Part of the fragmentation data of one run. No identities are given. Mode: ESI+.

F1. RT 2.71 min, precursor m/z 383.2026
383.2014 100
199.0984 48
381.2352 46
342.0964 46
161.0922 43
155.0366 41
215.0144 40
114.0962 38
255.2109 38
361.1810 38
93.0674 37
322.1938 37
159.0850 36
179.9471 35
233.1788 34
347.2004 34
205.0724 33
306.1172 33
239.0929 33
95.0493 31
340.1247 31
182.0198 30
321.0850 30
331.2234 30
237.1051 29
348.9287 29
109.0672 28
381.1911 28
205.1208 28
233.0787 27
123.0810 26
365.2007 25
364.1301 22
263.8286 22
181.0528 21
224.0299 20

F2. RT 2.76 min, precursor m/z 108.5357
96.0092 100
103.9670 68
99.9107 65

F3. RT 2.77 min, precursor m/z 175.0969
175.0982 100
157.0885 79
111.0807 53
158.0029 52
106.9886 44
87.0463 28
121.0669 28
95.0903 27
129.0896 27
158.0925 24
159.1051 23
113.1025 19
139.0715 19
131.1101 18

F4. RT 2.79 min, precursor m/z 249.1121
249.1151 100
233.1576 32
189.0954 30
173.0909 25
187.0744 24
208.9107 22
145.0828 21
234.8606 21
141.0902 20
174.0704 19
168.0721 19
171.0776 19
176.0827 18
200.0814 18
156.0581 17
158.0712 17
204.0765 17
159.0763 16
186.8768 16
160.0820 15
215.1282 14
170.0651 13
213.1123 13
231.1012 13
221.1323 11
199.0759 10
127.8954 8
217.0540 7
157.0630 7

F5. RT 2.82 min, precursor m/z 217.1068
217.1103 100
155.1059 38
183.0992 35
192.9419 34
131.0873 33
186.0817 33
123.1140 32
201.1175 32
155.0704 31
87.0463 30
174.0704 28
177.1129 28
173.0830 27
199.0995 27
201.1457 27
111.0422 22
201.0865 19
82.0889 18
181.1197 5

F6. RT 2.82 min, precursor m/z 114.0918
114.0928 100
95.3480 30
80.0982 25

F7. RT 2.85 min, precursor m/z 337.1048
283.1868 100
136.0822 71
182.0439 58
193.0994 56
319.0685 50
174.8109 46
302.9673 46
321.2062 42
301.2017 40
299.2073 38
322.1867 38
201.1542 38
277.1409 37
321.1349 37
243.1243 36
108.8908 34
301.1671 34
335.1410 34
163.0562 33
238.1379 33
293.1825 33
335.1861 33
321.1029 28
231.0467 19
298.1423 19
181.0529 15
211.0568 9
326.7380 5

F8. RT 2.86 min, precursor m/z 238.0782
238.0776 100
163.0738 55
192.0965 44
219.1008 38
151.0965 34
163.0909 31
168.0617 30
193.1186 26
95.0551 25
175.1289 25
214.9473 24
153.0921 23
220.1429 23
221.1055 22
120.0791 21
170.0494 20
189.0871 20
197.0447 19
201.0864 19
127.0402 19
105.0318 18
170.0676 18
221.1528 17
101.1165 17
169.0434 17
220.1016 15
127.0559 12
107.0811 10
169.1898 6
195.1267 3

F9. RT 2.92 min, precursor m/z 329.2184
155.1084 100
311.1268 87
241.0827 73
255.1474 69
271.1765 50
312.1276 50
105.0318 49
327.2087 48
273.1180 46
175.1237 45
144.0621 45
163.1094 45
191.1457 43
99.0462 43
219.8835 43
123.1162 42
165.0243 41
156.0978 41
116.0646 40
212.1585 40
293.1721 40
249.0838 38
191.0933 37
197.0587 37
250.0983 37
211.0712 36
298.0633 36
299.0732 36
313.2397 36
149.0638 35
275.2148 34
293.1211 34
199.0721 33
234.0691 33
255.1029 33
264.0255 33

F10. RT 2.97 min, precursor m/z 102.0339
88.0225 100
79.0182 52
97.0266 49

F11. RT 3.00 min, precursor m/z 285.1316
285.1318 100
257.1106 12
252.1399 12
227.0993 10
179.0763 10
233.0880 10
246.0750 10
175.1476 10
193.0968 9
167.1046 9
234.1180 9
259.0620 9
97.0601 8
186.8742 8
215.1021 8
269.1444 8
263.0963 7
243.0563 7
257.1935 7
173.1355 7
191.1074 7
221.0615 6
238.1012 6
180.9968 5
148.1205 3
251.1181 2

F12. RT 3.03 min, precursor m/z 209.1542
209.1562 100
151.1138 98
121.0670 65
177.0629 61
175.0976 54
191.0717 52
153.0923 51
149.0620 47
93.0770 42
191.1432 35
105.0340 34
193.1299 28
95.0843 27
151.1309 27

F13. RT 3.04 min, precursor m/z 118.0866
118.0870 100
118.0348 28
118.0564 23

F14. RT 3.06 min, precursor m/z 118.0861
118.0864 100
105.5173 22
79.0537 2

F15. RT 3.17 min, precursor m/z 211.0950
211.0938 100
179.0788 26
143.9953 24
150.0701 21
182.1351 21
93.0693 21
168.9469 20
98.9612 20
167.0659 20
85.0639 19
195.1240 19
176.0985 18
149.0613 17
149.0946 16
132.0564 15
183.0377 14
109.0630 13
193.1214 9
123.0766 5
175.0869 3

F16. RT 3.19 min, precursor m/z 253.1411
253.1444 100
211.0932 76
236.1908 54
133.0521 53
212.0948 52
135.0776 51
147.1204 50
237.1205 49
229.9872 42
217.0774 41
219.1413 41
182.0493 41
183.0969 40
237.1606 40
211.0589 38
209.0716 37
207.1072 35
235.1714 35
169.0529 34
209.1176 32
235.1013 31
152.1124 23
142.8430 12

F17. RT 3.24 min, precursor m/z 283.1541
261.0444 100
172.8424 86
219.1354 78
173.0960 72
250.0039 71
99.0798 68
243.0281 66
149.0630 64
107.0544 62
109.1004 60
187.1132 59
113.9837 58
231.1735 55
133.0658 53
171.0828 53
204.0516 53
223.0163 51
253.0843 50
242.9692 49
191.1484 46
137.0998 43
239.0867 42
93.0712 41
190.0972 38
150.9695 30
223.9763 25
265.1994 17
223.2034 14

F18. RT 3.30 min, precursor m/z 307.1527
307.1551 100
291.1350 56
169.0477 54
145.0492 52
247.0299 52
220.0604 48
291.0283 47
121.0450 46
204.0658 46
207.1072 46
289.2830 45
165.0907 43
273.1180 43
87.0426 42
258.0995 41
211.1347 41
221.0761 41
303.1852 41
287.7750 38
245.1370 35
284.1242 35
151.0330 34
243.1583 30
238.0795 24
291.1674 23
212.0369 23
185.0982 17

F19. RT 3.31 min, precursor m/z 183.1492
156.1379 100
183.1507 50
159.9671 36
141.9596 24
160.9762 24
117.9764 21
110.9521 19
137.0580 19
155.0723 19
161.0620 19
150.8279 18
130.0878 16
97.9659 15
114.9366 15
114.9579 15
125.9804 15
106.9434 14
123.0435 13
112.9567 13
109.0984 12
150.0476 8
177.9792 6

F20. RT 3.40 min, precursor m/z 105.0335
105.0340 100
103.6024 14
104.9850 4

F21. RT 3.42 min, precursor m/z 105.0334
105.0331 100
95.0494 20

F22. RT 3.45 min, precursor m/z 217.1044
198.1122 100
147.9922 63
186.0543 63
139.0035 20

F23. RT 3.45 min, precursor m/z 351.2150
351.2115 100
95.0499 33
235.1015 33
123.0391 27
199.1068 26
229.1198 26
237.0501 26
257.1391 24
159.0775 24
272.0645 24
296.1958 23
294.1772 22
333.2072 22
107.0832 22
190.0777 22
227.0902 21
203.9552 20
271.1243 20
163.0663 20
295.1464 19
293.1299 18
164.1241 18
233.1182 18
237.1021 17
299.1970 17
315.1532 17
335.1816 17
334.2005 16
349.1939 16
314.0601 16
251.1463 15
310.2003 14
329.2185 13
115.0240 9

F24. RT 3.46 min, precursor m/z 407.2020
407.2055 100
193.1602 31
215.0699 28
85.0657 27
253.1572 26
345.1403 25
165.1239 24
233.1516 23
405.1867 23
362.1678 22
259.2154 21
267.1097 21
371.2202 21
274.1342 21
399.6992 21
159.1101 21
318.1104 20
359.1476 20
182.1512 19
352.2080 19
208.0725 18
371.2470 18
275.8385 18
309.1822 17
353.2123 17
390.1665 17
283.0965 16
346.1234 16
389.0913 15
264.0902 15
99.0403 14
361.1761 14
323.2688 14
389.1855 14
390.2254 14
405.2227 13

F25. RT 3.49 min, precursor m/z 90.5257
79.4590 100
79.1598 81

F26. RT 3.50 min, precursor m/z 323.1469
323.1472 100
307.1932 49
149.0986 35
249.1092 34
183.0970 25
199.1434 24
136.0777 23
162.9294 23
155.1060 22
219.9722 22
299.0425 21
260.1189 20
282.1342 20
227.1263 19
259.1451 17
243.1586 15
267.7016 11
245.9066 10
246.8771 8

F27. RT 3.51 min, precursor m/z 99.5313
99.5299 100
79.0184 57
79.5157 57
88.0219 43

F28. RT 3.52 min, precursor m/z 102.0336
88.0219 100
90.5228 54
97.0268 41

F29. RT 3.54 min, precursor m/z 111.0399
96.0101 100
79.0237 85
91.0266 61
99.0126 56
97.0267 54
106.8530 14

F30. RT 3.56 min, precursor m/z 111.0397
88.0248 100
99.0205 100
100.0121 93
101.9117 57

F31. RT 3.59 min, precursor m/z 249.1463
249.1449 100
223.0105 48
236.0626 48
133.0636 45
229.0657 43
151.0429 37
238.0858 35
227.0573 34
231.1586 24
151.1088 7

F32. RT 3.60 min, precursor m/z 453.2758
451.2650 100
187.1133 39
223.0996 33
451.2323 32
437.2307 31
263.1478 31
310.0498 31
381.2029 30
346.2382 29
212.1007 26
415.2526 26
413.2578 26
125.0940 24
298.1081 23
433.2492 22
161.0923 21
266.1360 21
400.0372 21
163.0714 21
381.2534 20
419.0001 20
341.1302 20
297.0690 19
247.0863 19
419.1750 19
415.2080 18
419.1466 18
445.2507 18
374.0293 18
158.1137 17
419.1059 17
173.1328 16
181.0797 16
353.2086 16
451.2417 16
384.0065 15

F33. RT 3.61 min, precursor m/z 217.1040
217.1056 100
200.1967 36
151.1064 34
208.0524 34
125.0584 32
193.0801 32
123.0876 30
99.0423 28
105.0339 27
137.0952 27
132.0565 26
155.1060 24
93.0789 22
183.1133 22
204.9984 22
203.1695 18
99.0997 5

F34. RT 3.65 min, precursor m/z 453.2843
453.2850 100
451.2679 64
413.2620 57
251.2442 50
451.2351 48
235.0954 45
395.0550 43
107.0853 41
369.1970 41
151.0478 40
306.1627 40
417.2135 39
101.0566 39
364.2215 39
373.2109 38
289.9917 37
417.2603 37
287.0977 35
337.1691 35
169.0815 34
434.2439 34
381.0982 33
233.0819 32
433.1773 32
267.1521 31
433.3718 30
342.1923 30
163.0715 29
421.2861 29
437.2831 29
99.0483 28
227.1263 28
279.1403 28
416.2012 28
243.1399 27
241.1045 26

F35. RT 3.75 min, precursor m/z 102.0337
74.9752 100
79.0192 88
88.0228 83
97.0270 82

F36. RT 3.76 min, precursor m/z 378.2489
245.1340 100
217.1038 75
359.2008 60
376.2625 53
203.1355 51
342.2326 47
266.1782 43
297.2471 43
172.0698 42
217.1360 41
247.1738 41
268.0854 39
341.2000 38
195.1241 38
343.1710 38
249.1844 37
359.1439 37
179.1427 35
368.6547 35
189.1174 34
284.1880 34
360.2166 33
169.0426 32
363.2659 32
166.0884 32
278.1049 32
340.2459 32
361.2076 32
231.1245 27
319.1538 27
167.0352 26
191.1046 26
222.0704 26
306.2252 26
335.1861 26
333.1801 26

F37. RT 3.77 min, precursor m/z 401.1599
383.1448 100
254.1007 86
113.0603 70
330.1029 69
333.1039 67
217.0933 62
97.0659 62
99.0445 62
168.1109 61
365.2026 60
121.0997 59
145.0996 59
202.0603 57
245.1589 56
309.1089 56
331.2307 55
155.0441 53
159.0776 51
207.1016 51
350.1963 51
380.0471 51
155.1035 50
314.1060 49
225.0756 47
263.1091 47
346.6859 47
351.1304 47
383.2161 47
127.0739 46
253.1667 46
315.1991 46
91.0532 46
292.1147 46
273.1510 45
118.0520 44
183.1131 44

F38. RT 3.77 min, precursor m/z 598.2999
184.0725 100
191.0726 53
595.3301 40
598.2929 37
93.0310 34
327.0903 32
185.0724 30
255.1253 30
355.1252 30
239.1176 28
339.1320 28
397.2469 28
596.2125 28
339.2272 27
171.0985 27
172.0880 27
313.1448 26
323.1831 26
416.2497 26
101.0606 25
385.1253 25
553.3354 24
213.0862 24
341.1237 24
414.1271 24
233.0818 23
283.1534 23
205.1180 23
213.1181 23
211.1059 22
104.1130 22
297.1169 22
299.0561 21
387.2193 21
456.1517 21
177.0892 21

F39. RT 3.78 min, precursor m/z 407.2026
407.2064 100
251.1216 48
349.0514 41
191.1018 40
293.1364 37
125.1162 33
177.1104 33
125.0951 33
240.0653 32
177.0919 31
251.0897 31
333.2309 31
105.0665 31
174.0810 31
336.8405 31
202.1055 28
294.1534 27
373.1916 27
157.0830 27
229.0898 27
265.0960 27
265.1348 27
317.0654 27
141.0974 25
169.1228 25
249.1091 25
299.1490 25
192.1393 24
405.3069 23
334.2187 21
391.1803 20
173.0961 20
349.1517 20
392.6916 19
304.1969 18
353.2049 18

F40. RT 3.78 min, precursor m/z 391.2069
391.2082 100
343.1489 40
203.0999 39
177.1130 37
218.0950 35
359.1996 34
112.0479 33
339.1760 33
231.1223 32
279.1501 31
371.2088 30
188.0775 30
253.0655 30
125.0628 29
149.0272 29
219.0531 28
231.0739 28
359.1665 27
249.1059 27
267.1618 27
371.1475 26
189.1228 24
247.0957 24
357.1913 24
167.0686 23
375.2221 23
178.1221 22
258.1415 21
354.2518 21
191.1018 20
372.2475 20
373.2070 18
125.0895 18
353.1339 18
166.1089 17
273.0754 17

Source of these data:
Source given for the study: Homo sapiens
Acquired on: maXis
Preparation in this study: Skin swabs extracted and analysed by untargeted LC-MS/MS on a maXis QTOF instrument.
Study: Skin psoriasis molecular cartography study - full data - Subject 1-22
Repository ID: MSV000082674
